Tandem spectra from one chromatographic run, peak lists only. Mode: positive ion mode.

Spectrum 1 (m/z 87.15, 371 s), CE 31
55.09 999
69.06 655
57.13 77
87.17 25
59.06 17

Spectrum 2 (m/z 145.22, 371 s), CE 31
85.12 999
127.06 418
86.06 67
103.18 44
101.09 34
99.14 18
113.12 12

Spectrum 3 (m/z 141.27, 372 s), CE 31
109.04 999
84.09 669
127.02 255
85.11 226
96.96 145
141.11 63
123.14 45
58.10 38
95.18 19
121.17 15
124.15 14
110.05 13
82.12 13
98.11 11

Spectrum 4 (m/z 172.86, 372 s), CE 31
140.98 999
158.85 14

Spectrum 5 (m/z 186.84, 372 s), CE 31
169.06 999
155.06 802
129.10 483
154.06 415
168.03 376
170.16 234
123.02 189
126.12 149
159.15 142
111.23 124
151.09 124
127.08 116
141.13 107
140.13 97
143.06 87
158.23 83
145.11 80
128.08 66
157.05 63
110.14 50
112.29 43
142.06 40

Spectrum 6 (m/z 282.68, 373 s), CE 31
153.04 999
265.09 728
251.00 371
249.97 223
263.93 219
237.02 135
247.33 131
223.06 114
239.03 98
253.01 78
236.05 76
177.08 75
266.12 75
267.07 67
170.98 63
255.04 61
254.07 60
210.83 56
207.09 51
197.16 51
238.03 48
185.15 47

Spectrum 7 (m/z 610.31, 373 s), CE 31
592.25 999
591.37 431
593.25 180
355.03 63
560.46 56
561.44 39
313.19 30
574.48 29
337.29 24
559.39 18
577.23 18
575.42 14
267.18 14

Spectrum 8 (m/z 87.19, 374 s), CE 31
55.10 999
69.11 698
57.16 117
87.19 15
56.20 12

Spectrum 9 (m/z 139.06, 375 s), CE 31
121.05 999
107.06 608
139.06 112
125.00 112

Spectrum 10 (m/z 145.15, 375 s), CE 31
85.08 999
127.05 448
86.11 73
103.13 51
100.98 25
99.11 17

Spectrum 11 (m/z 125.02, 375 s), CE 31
107.05 999
93.03 84
125.00 72

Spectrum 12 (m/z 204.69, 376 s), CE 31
187.11 999
186.15 878
161.05 599
170.10 242
179.04 156
173.02 131
169.20 128
171.99 102
160.15 69
177.12 57
60.21 57
176.11 57
145.23 52
168.28 45
158.17 42
175.08 39
159.07 37
126.18 36
84.21 36
154.14 36
188.08 31
149.15 31

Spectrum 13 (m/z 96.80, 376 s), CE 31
69.12 999
79.05 543
68.24 215
55.06 207

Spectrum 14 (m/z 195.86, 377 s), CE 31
164.05 999
178.05 11
154.13 11

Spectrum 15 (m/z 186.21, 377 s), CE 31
110.08 999
167.07 616
168.19 381
169.08 350
153.93 346
126.10 150
157.07 103
139.15 99
111.05 97
140.11 87
153.20 77
143.12 65
170.00 58
158.09 57
154.98 55
141.03 50
151.11 43
123.24 42
159.11 38
142.11 29
156.14 28
125.11 25

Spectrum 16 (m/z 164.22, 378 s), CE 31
131.95 999
133.96 600
117.97 230
133.11 65
149.90 49
107.17 33
135.00 24
118.99 22
146.05 16
105.07 14
136.09 12
145.21 12
89.07 11

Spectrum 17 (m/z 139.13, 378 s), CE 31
121.05 999
107.09 550
139.04 118
125.07 97
83.02 13

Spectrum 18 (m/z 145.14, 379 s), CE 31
127.05 999
85.12 668
99.09 187
86.19 38
103.19 34
97.99 11

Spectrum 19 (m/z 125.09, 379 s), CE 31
107.05 999
93.06 85
125.08 77

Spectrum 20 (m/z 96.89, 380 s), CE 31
69.11 999
79.15 470
68.18 226
55.04 109
56.16 91
70.16 66
82.20 43

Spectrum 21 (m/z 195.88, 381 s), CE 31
164.07 999
181.83 10

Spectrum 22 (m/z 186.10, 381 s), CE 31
153.96 999
110.07 236
167.06 181
168.06 120
169.07 116
171.86 52
157.17 37
170.02 37
126.15 33
139.14 32
140.14 24
151.13 22
111.12 21
158.15 21
155.02 20
123.17 17
143.08 16
149.19 13
141.11 10

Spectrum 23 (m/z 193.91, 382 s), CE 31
161.94 999
149.09 163
161.22 149
175.00 137
164.97 106
146.96 104
176.12 96
166.11 81
179.95 61
177.11 51
148.00 42
152.08 35
150.08 27
151.16 24
121.19 22
135.11 21
162.92 14
163.86 13
138.17 11
133.08 10

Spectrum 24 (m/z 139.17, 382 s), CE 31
121.07 999
107.03 427
125.08 94
139.01 83
83.07 27
95.12 25
93.11 15
111.11 14
81.18 10

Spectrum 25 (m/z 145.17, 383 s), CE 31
127.03 999
85.13 611
99.19 195
86.12 42
103.14 33
98.32 15
84.25 12
128.11 10

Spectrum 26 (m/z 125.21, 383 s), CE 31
107.04 999
93.13 109
124.97 98

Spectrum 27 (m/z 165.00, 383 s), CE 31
131.99 999
133.03 852
133.96 595
117.99 223
149.91 50
134.97 38
119.05 25
150.95 20
123.16 18
147.04 16
105.11 15
136.06 13
146.12 12
104.08 11

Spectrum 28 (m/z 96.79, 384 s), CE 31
69.20 999
79.11 985
55.17 287
67.62 278
57.06 154
52.96 52

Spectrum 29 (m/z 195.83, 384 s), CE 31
163.98 999

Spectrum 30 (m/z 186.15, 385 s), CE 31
110.07 999
167.07 900
169.03 606
168.12 475
153.97 347
170.04 331
157.08 202
126.08 183
140.16 158
153.21 138
139.13 124
143.01 123
111.20 111
158.09 102
154.97 101
151.05 78
123.14 77
141.06 75
149.19 64
144.10 53
125.15 47
156.15 45

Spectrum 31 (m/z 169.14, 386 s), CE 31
150.96 999
136.95 469
141.11 452
123.14 154
152.14 107
140.22 75
107.22 72
109.07 62
126.05 32
122.18 31
124.17 30
125.12 27
155.08 22
142.06 22
148.98 22
133.09 22
127.16 17
132.07 15
138.11 14
138.99 13
110.12 12
108.05 12

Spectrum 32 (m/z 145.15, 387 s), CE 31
127.05 999
85.11 524
99.09 243
86.17 37
103.19 30
98.17 18
128.12 16
101.07 12

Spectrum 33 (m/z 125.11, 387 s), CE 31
107.03 999
93.06 112
124.99 100

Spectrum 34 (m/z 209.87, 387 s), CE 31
177.88 999
163.04 91
167.07 71
163.99 69
139.15 56
192.09 55
182.08 44
191.09 41
179.98 38
195.67 20
181.08 18
179.17 16
153.17 14
193.16 14
168.16 13
166.06 13

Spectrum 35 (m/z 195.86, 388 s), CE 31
163.96 999
181.77 13

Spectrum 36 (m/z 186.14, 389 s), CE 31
167.10 999
110.17 988
169.00 657
170.08 619
168.11 597
153.98 305
157.09 235
143.01 155
126.15 143
139.18 140
123.14 134
153.05 133
140.18 125
158.10 120
111.22 108
120.08 86
155.06 84
149.16 83
141.04 83
151.11 78
138.08 64
159.15 61

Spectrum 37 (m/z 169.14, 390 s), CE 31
151.08 999
141.11 538
137.01 340
123.17 153
150.18 125
152.08 86
107.12 70
140.11 62
109.09 60
126.09 32
125.06 31
124.09 29
149.01 23
127.08 23
133.13 23
142.18 23
122.04 20
139.10 17
111.07 14
113.15 14
132.07 13
95.20 12

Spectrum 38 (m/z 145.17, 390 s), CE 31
127.08 999
85.12 403
99.09 236
86.11 26
103.14 21
98.39 20
128.12 13
101.02 11

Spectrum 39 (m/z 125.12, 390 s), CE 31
107.04 999
93.12 108
124.97 90

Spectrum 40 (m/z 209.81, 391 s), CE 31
177.87 999
163.04 164
167.15 78
139.08 75
164.00 74
192.09 56
191.09 45
182.07 44
179.96 29
181.12 22
195.53 21
124.15 19
179.25 15
168.12 15
166.08 13
165.01 13
193.05 11

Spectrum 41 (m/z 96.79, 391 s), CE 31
79.10 999
69.15 195
55.16 96
78.01 52
67.43 21
63.24 16

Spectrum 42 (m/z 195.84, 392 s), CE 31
163.98 999
181.69 14

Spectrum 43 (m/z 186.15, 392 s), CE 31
110.08 999
167.13 873
170.03 671
169.07 664
168.23 539
153.98 243
157.04 196
140.11 169
143.03 144
126.07 135
123.13 130
111.10 121
139.13 119
158.04 106
141.11 104
151.18 80
155.05 76
120.11 76
95.12 76
152.92 73
125.13 72
104.08 63

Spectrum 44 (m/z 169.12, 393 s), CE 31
151.08 999
141.18 477
137.02 275
123.19 162
150.24 149
152.15 79
109.19 62
140.30 58
107.12 55
149.09 38
126.10 38
125.14 31
124.10 29
122.20 27
127.25 21
133.15 17
111.08 17
99.08 16
142.24 15
139.04 15
136.13 15
95.24 12

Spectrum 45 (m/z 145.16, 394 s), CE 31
127.17 999
85.11 397
99.07 270
126.57 69
86.12 28
103.13 25
98.22 19
128.12 18

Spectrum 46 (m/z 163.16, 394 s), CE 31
131.97 999
133.96 627
107.11 286
117.98 209
131.10 152
145.06 107
89.15 92
117.15 85
149.79 60
129.98 55
118.99 40
135.02 34
105.06 32
116.01 26
144.09 21
101.16 19
103.13 18
146.14 15
136.02 15
120.10 14
121.13 12

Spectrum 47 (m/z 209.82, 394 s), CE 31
177.90 999
163.06 141
139.15 78
167.16 71
164.09 69
192.09 37
191.11 34
182.05 32
179.93 25
181.27 25
179.22 19
195.67 17
192.99 11
166.06 11

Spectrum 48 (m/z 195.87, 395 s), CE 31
163.96 999
181.72 12

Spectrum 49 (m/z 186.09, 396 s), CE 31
167.07 999
169.02 944
110.11 923
169.96 880
168.16 599
154.03 209
157.08 197
143.12 190
123.14 167
139.15 157
120.03 134
140.10 133
151.14 122
104.04 112
126.13 109
149.11 98
111.14 96
95.01 94
158.14 93
141.09 88
153.06 82
77.11 72

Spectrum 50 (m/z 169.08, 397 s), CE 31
151.09 999
141.19 415
137.07 207
123.13 167
150.20 126
152.13 74
109.20 68
107.20 68
140.10 57
148.98 47
122.24 37
126.09 27
125.09 24
133.14 15
124.18 14
95.15 14
127.10 13
135.95 12
142.16 12
139.18 12
138.31 11
111.12 10

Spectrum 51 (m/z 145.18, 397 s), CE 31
127.02 999
85.11 515
99.11 239
86.13 32
103.20 28
98.33 25
128.12 15
102.02 11

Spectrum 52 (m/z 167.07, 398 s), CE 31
135.00 999
149.07 439
121.09 344
138.20 155
120.10 136
139.12 128
134.18 84
148.09 71
123.09 60
150.00 59
125.17 46
107.21 41
124.11 38
153.03 37
105.17 36
140.11 34
136.05 33
137.09 33
109.20 29
122.09 26
130.03 24
131.96 19

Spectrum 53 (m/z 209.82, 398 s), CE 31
177.89 999
163.07 127
167.08 68
139.07 67
163.99 60
192.13 46
191.08 41
179.96 29
182.14 25
195.89 18
181.27 16
166.23 12
153.18 10

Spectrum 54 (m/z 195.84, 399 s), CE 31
163.94 999
178.06 18
177.04 13
181.84 12

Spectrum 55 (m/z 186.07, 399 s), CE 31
169.99 999
167.09 920
110.09 790
169.08 611
168.22 521
157.09 262
139.10 190
153.99 149
143.10 133
140.15 133
123.20 113
153.13 111
120.00 109
151.08 104
104.10 104
111.17 101
126.20 88
149.21 86
95.11 79
158.00 69
141.11 69
142.42 68

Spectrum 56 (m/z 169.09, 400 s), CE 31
151.10 999
141.11 432
123.14 180
136.93 145
150.23 115
107.04 66
152.21 65
109.12 61
140.12 49
126.09 28
122.30 26
125.17 23
149.11 23
133.17 19
124.26 18
95.14 16
127.15 14
113.21 10

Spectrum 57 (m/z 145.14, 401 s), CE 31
127.02 999
85.10 486
99.08 236
86.12 37
103.13 27
98.19 20
101.99 12
128.13 10

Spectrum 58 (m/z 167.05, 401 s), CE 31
134.98 999
149.08 607
121.17 585
139.11 287
120.08 283
138.10 198
148.13 167
134.02 127
107.12 116
123.15 110
125.13 103
150.13 83
136.09 81
124.11 79
105.14 74
122.32 59
152.79 57
137.14 38
131.18 38
109.08 37
95.12 35
126.05 32

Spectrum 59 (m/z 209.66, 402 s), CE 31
177.95 999
163.02 215
167.10 113
139.02 88
164.00 83
191.13 66
192.11 56
182.10 45
180.01 39
181.05 28
179.22 22
166.12 21
195.79 18
168.02 17
193.03 15
140.09 12
195.16 11
153.17 10

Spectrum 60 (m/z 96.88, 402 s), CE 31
79.07 999
97.20 51
69.10 49
55.20 27
68.19 10

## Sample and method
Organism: Rattus norvegicus
MS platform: Thermo Q Exactive Orbitrap
Method: positive mode, reversed phase C18-PFP
Material: brain tissue
Sample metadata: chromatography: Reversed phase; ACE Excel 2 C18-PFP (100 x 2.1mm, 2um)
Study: Cocaine administration and withdrawal
